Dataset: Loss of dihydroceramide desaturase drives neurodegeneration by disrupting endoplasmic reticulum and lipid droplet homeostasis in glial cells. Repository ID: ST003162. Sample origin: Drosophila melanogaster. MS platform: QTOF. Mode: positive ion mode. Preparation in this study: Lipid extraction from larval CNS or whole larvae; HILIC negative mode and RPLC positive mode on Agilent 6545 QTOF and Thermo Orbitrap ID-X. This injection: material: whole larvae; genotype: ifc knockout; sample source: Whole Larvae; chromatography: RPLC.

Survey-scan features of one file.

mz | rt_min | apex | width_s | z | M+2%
104.107 | 1.34 | 2.2e6 | 4 | 1 | -
206.056 | 1.34 | 2.1e5 | 4 | 1 | 1
197.101 | 1.34 | 2.4e4 | 3 | - | -
146.982 | 1.34 | 2.1e4 | 4 | - | -
433.093 | 1.34 | 1.5e4 | 4 | 1 | -
365.106 | 1.35 | 7.1e5 | 5 | 1 | 3
228.037 | 1.35 | 1.4e4 | 4 | - | -
204.123 | 1.36 | 1.6e5 | 10 | 1 | -
423.064 | 1.36 | 2.6e4 | 4 | 1 | 35
118.122 | 1.36 | 2.1e4 | 5 | 1 | -
169.058 | 1.37 | 4.4e4 | 6 | 1 | -
191.040 | 1.37 | 3.0e4 | 6 | - | -
85.028 | 1.37 | 2.3e4 | 11 | - | -
130.049 | 1.38 | 8.9e4 | 10 | - | -
222.029 | 1.38 | 6.7e4 | 11 | - | -
84.044 | 1.38 | 6.5e4 | 9 | 1 | -
439.038 | 1.38 | 1.8e4 | 5 | 1 | 44
381.079 | 1.39 | 1.4e5 | 6 | 1 | 10
147.076 | 1.39 | 2.9e4 | 10 | - | -
207.013 | 1.40 | 1.9e4 | 5 | - | -
291.070 | 1.41 | 1.6e4 | 5 | 1 | 5
226.044 | 1.41 | 1.1e4 | 5 | 1 | -
160.034 | 1.42 | 1.7e4 | 5 | 1 | -
102.054 | 1.43 | 1.5e4 | 10 | - | -
307.043 | 1.43 | 6.0e4 | 5 | 1 | 9
182.080 | 1.43 | 5.0e4 | 7 | 1 | -
136.075 | 1.43 | 3.8e4 | 7 | 1 | -
118.085 | 1.43 | 3.4e4 | 8 | 1 | -
165.054 | 1.43 | 3.3e4 | 6 | - | -
241.154 | 1.43 | 2.9e4 | 9 | 1 | -
396.105 | 1.43 | 1.5e4 | 5 | 1 | 10
123.045 | 1.43 | 1.5e4 | 5 | 1 | -
116.070 | 1.44 | 7.3e5 | 7 | 1 | -
178.058 | 1.45 | 3.4e4 | 16 | 1 | -
86.096 | 1.46 | 2.2e5 | 4 | 1 | -
132.101 | 1.46 | 9.9e4 | 4 | 1 | 1
389.110 | 1.46 | 4.2e4 | 4 | 1 | 10
188.069 | 1.46 | 2.3e4 | 5 | 1 | -
103.053 | 1.46 | 1.8e4 | 4 | - | -
205.096 | 1.46 | 1.2e4 | 4 | 1 | -
229.154 | 1.46 | 1.2e4 | 9 | 1 | -
120.080 | 1.47 | 9.1e4 | 4 | 1 | -
166.085 | 1.47 | 4.7e4 | 5 | 1 | -
321.130 | 1.47 | 2.4e4 | 4 | 1 | 9
156.077 | 1.48 | 3.5e5 | 21 | - | -
110.071 | 1.48 | 2.7e5 | 19 | 1 | -
277.104 | 1.48 | 3.7e4 | 4 | 1 | 10
258.073 | 1.48 | 1.7e4 | 3 | 1 | -
261.130 | 1.48 | 1.3e4 | 7 | - | -
220.117 | 1.48 | 3.2e4 | 4 | 1 | -
233.078 | 1.48 | 2.5e4 | 5 | - | -
242.099 | 1.48 | 2.2e4 | 4 | 1 | -
195.122 | 1.48 | 2.0e4 | 8 | - | -
217.104 | 1.48 | 2.0e4 | 7 | - | -
194.032 | 1.48 | 1.5e4 | 12 | 1 | 8
239.148 | 1.48 | 1.4e4 | 8 | - | -
188.175 | 1.49 | 4.6e4 | 10 | 1 | -
83.060 | 1.49 | 2.7e4 | 19 | - | -
218.078 | 1.49 | 2.1e4 | 8 | - | -
124.038 | 1.49 | 1.9e4 | 4 | 1 | -
123.053 | 1.49 | 1.4e4 | 7 | - | -
196.097 | 1.50 | 2.8e5 | 8 | 1 | 2
137.059 | 1.50 | 1.8e5 | 8 | 1 | -
154.086 | 1.50 | 5.2e4 | 8 | - | -
91.054 | 1.50 | 4.0e4 | 9 | 1 | -
234.052 | 1.50 | 3.1e4 | 8 | 1 | 13
157.080 | 1.50 | 2.6e4 | 20 | - | -
146.026 | 1.50 | 2.1e4 | 8 | - | -
119.048 | 1.50 | 1.6e4 | 9 | - | -
95.060 | 1.53 | 1.3e4 | 26 | - | -
93.044 | 1.53 | 1.1e4 | 20 | - | -
131.128 | 1.53 | 1.1e4 | 14 | - | -
301.119 | 1.57 | 2.6e4 | 6 | 1 | 14
317.093 | 1.58 | 4.7e4 | 8 | 1 | 12
121.063 | 1.58 | 2.1e4 | 5 | - | -
359.104 | 1.58 | 1.4e4 | 6 | 1 | 16
180.102 | 1.59 | 1.9e4 | 5 | 1 | -
130.107 | 1.60 | 1.7e4 | 5 | - | -
231.099 | 1.61 | 7.1e4 | 7 | 1 | -
215.125 | 1.62 | 1.2e5 | 7 | 1 | -
193.143 | 1.62 | 4.3e4 | 7 | - | -
59.049 | 1.62 | 1.7e4 | 7 | - | -
117.090 | 1.62 | 1.3e4 | 8 | - | -
188.174 | 1.63 | 2.5e4 | 4 | - | -
150.112 | 1.66 | 3.5e4 | 11 | - | -
298.187 | 1.67 | 2.2e4 | 25 | 1 | -
161.128 | 1.67 | 1.6e4 | 32 | - | -
273.167 | 1.71 | 3.1e4 | 4 | 1 | 3
251.185 | 1.71 | 2.0e4 | 4 | 1 | -
289.141 | 1.71 | 1.4e4 | 4 | 1 | 9
331.209 | 1.77 | 1.3e4 | 5 | 1 | -
309.227 | 1.77 | 1.8e4 | 4 | 1 | -
113.060 | 1.83 | 3.6e4 | 4 | 1 | -
247.154 | 1.83 | 3.0e4 | 4 | 1 | -
269.136 | 1.83 | 2.8e4 | 4 | 1 | -
285.110 | 1.83 | 1.6e4 | 4 | 1 | 9
316.249 | 1.86 | 3.9e4 | 4 | 1 | 4
116.143 | 1.87 | 9.8e4 | 29 | - | -
384.296 | 1.87 | 1.3e4 | 4 | 1 | 5
88.112 | 1.87 | 3.7e5 | 27 | - | -
1033.522 | 1.87 | 1.2e4 | 4 | 2 | -
1025.536 | 1.87 | 1.1e4 | 4 | 2 | -
360.275 | 1.90 | 3.8e4 | 4 | 1 | 4
102.128 | 1.92 | 2.3e6 | 27 | - | -
130.106 | 1.92 | 2.2e4 | 24 | - | -
329.136 | 1.92 | 1.1e4 | 3 | 1 | 10
141.113 | 1.93 | 1.5e4 | 27 | - | -
130.159 | 1.96 | 1.2e4 | 29 | 1 | -
336.228 | 1.97 | 1.4e5 | 4 | 1 | 3
442.337 | 1.97 | 1.4e4 | 5 | 1 | 8
89.115 | 1.98 | 2.4e4 | 27 | - | -
156.076 | 2.02 | 1.2e5 | 22 | 1 | 1
104.106 | 2.02 | 3.3e4 | 30 | 1 | -
105.066 | 2.02 | 2.1e4 | 3 | - | -
387.177 | 2.03 | 1.6e5 | 4 | 1 | 4
404.204 | 2.03 | 1.4e5 | 4 | 1 | 5
425.133 | 2.03 | 8.6e4 | 4 | 1 | 10
488.298 | 2.03 | 7.7e4 | 4 | 1 | 5
431.214 | 2.03 | 4.7e4 | 4 | 1 | 5
474.282 | 2.03 | 4.5e4 | 4 | - | -
445.230 | 2.03 | 3.8e4 | 4 | - | -
475.282 | 2.03 | 2.6e4 | 4 | 1 | 5
502.241 | 2.03 | 2.5e4 | 4 | 1 | 10
460.266 | 2.03 | 1.8e4 | 4 | 1 | 7
267.118 | 2.03 | 1.7e4 | 2 | 1 | -
121.059 | 2.03 | 1.4e4 | 2 | - | -
446.239 | 2.03 | 1.1e4 | 4 | 1 | 26
184.073 | 2.09 | 1.7e4 | 23 | 1 | -
83.059 | 2.10 | 1.1e4 | 17 | - | -
116.070 | 2.11 | 4.4e4 | 23 | - | -
500.379 | 2.11 | 1.2e4 | 5 | 1 | 6
386.290 | 2.15 | 2.3e4 | 9 | 1 | -
362.244 | 2.16 | 4.9e4 | 4 | 1 | 4
350.244 | 2.20 | 4.4e4 | 6 | 1 | 3
338.244 | 2.21 | 6.4e4 | 4 | 1 | 3
583.255 | 2.21 | 2.0e4 | 4 | 1 | 8
246.244 | 2.22 | 3.2e5 | 4 | 1 | 2
228.233 | 2.22 | 4.7e4 | 4 | 1 | -
113.060 | 2.26 | 8.1e4 | 4 | 1 | -
318.192 | 2.26 | 7.3e4 | 4 | 1 | 3
301.165 | 2.26 | 2.2e4 | 4 | 1 | 3
323.147 | 2.26 | 1.7e4 | 4 | 1 | -
344.280 | 2.30 | 3.2e5 | 5 | 1 | 3
158.154 | 2.30 | 1.7e4 | 4 | 1 | -
84.044 | 2.31 | 2.0e4 | 23 | - | -
453.167 | 2.31 | 1.4e4 | 5 | 1 | 11
415.212 | 2.31 | 4.9e4 | 4 | 1 | 5
432.238 | 2.31 | 4.5e4 | 4 | 1 | 5
516.332 | 2.31 | 3.5e4 | 4 | 1 | 7
502.316 | 2.31 | 2.2e4 | 4 | 1 | 8
130.049 | 2.33 | 3.0e4 | 23 | - | -
147.076 | 2.34 | 1.4e4 | 20 | 1 | -
383.302 | 2.38 | 2.3e4 | 4 | 1 | 4
388.307 | 2.40 | 2.2e5 | 5 | 1 | 3
352.260 | 2.41 | 2.8e4 | 5 | 1 | 3
376.260 | 2.49 | 1.9e4 | 5 | 1 | 6
370.296 | 2.51 | 3.6e5 | 11 | 1 | 3
364.260 | 2.54 | 4.0e6 | 6 | 1 | 3
750.445 | 2.54 | 2.1e4 | 4 | 1 | 13
386.242 | 2.54 | 2.0e4 | 4 | 1 | 5
582.439 | 2.54 | 1.9e4 | 3 | 1 | 8
488.313 | 2.54 | 1.2e4 | 5 | 1 | -
219.188 | 2.55 | 2.7e5 | 4 | 1 | 1
316.212 | 2.55 | 1.1e5 | 4 | 1 | 3
320.308 | 2.55 | 7.4e4 | 4 | 1 | 2
306.292 | 2.55 | 3.1e4 | 4 | 1 | -
260.259 | 2.56 | 3.3e4 | 5 | 1 | 2
415.212 | 2.56 | 1.4e4 | 8 | 1 | 6
304.300 | 2.62 | 3.0e4 | 5 | 1 | -
414.322 | 2.64 | 6.8e4 | 5 | 1 | 4
358.296 | 2.66 | 1.1e5 | 4 | 1 | 3
147.076 | 2.70 | 1.2e4 | 32 | - | -
390.275 | 2.71 | 1.9e4 | 5 | 1 | 6
130.050 | 2.72 | 2.7e4 | 26 | - | -
175.119 | 2.72 | 2.1e4 | 23 | - | -
378.275 | 2.88 | 2.9e4 | 12 | 1 | 5
385.317 | 2.93 | 2.2e4 | 5 | 1 | 5
380.183 | 2.96 | 1.3e4 | 4 | 1 | 10
342.228 | 2.97 | 1.5e5 | 4 | 1 | 3
364.210 | 2.97 | 2.1e4 | 4 | 1 | -
366.276 | 2.98 | 1.9e5 | 5 | 1 | 3
496.348 | 2.99 | 1.2e4 | 5 | 1 | 7
330.228 | 2.99 | 3.3e4 | 5 | 1 | 3
471.306 | 2.99 | 1.4e4 | 5 | 1 | 8
378.226 | 3.00 | 6.3e4 | 5 | 1 | -
394.199 | 3.00 | 3.2e4 | 6 | 1 | 10
400.281 | 3.00 | 2.0e4 | 6 | 1 | -
733.461 | 3.00 | 1.2e4 | 4 | 1 | 12
356.244 | 3.01 | 1.8e5 | 5 | 1 | 3
629.510 | 3.02 | 1.3e5 | 4 | 1 | 8
256.264 | 3.02 | 8.0e4 | 5 | 1 | 2
274.275 | 3.03 | 7.0e5 | 5 | 1 | 2
668.421 | 3.04 | 1.9e4 | 5 | 1 | 9
422.327 | 3.07 | 1.7e4 | 5 | 1 | 6
457.279 | 3.12 | 4.0e5 | 5 | 1 | 4
173.081 | 3.12 | 1.1e4 | 5 | 1 | -
435.296 | 3.13 | 3.1e5 | 5 | 1 | 4
473.252 | 3.13 | 2.1e5 | 5 | 1 | 10
536.417 | 3.13 | 2.1e5 | 6 | 1 | 6
522.401 | 3.13 | 1.6e5 | 6 | 1 | 6
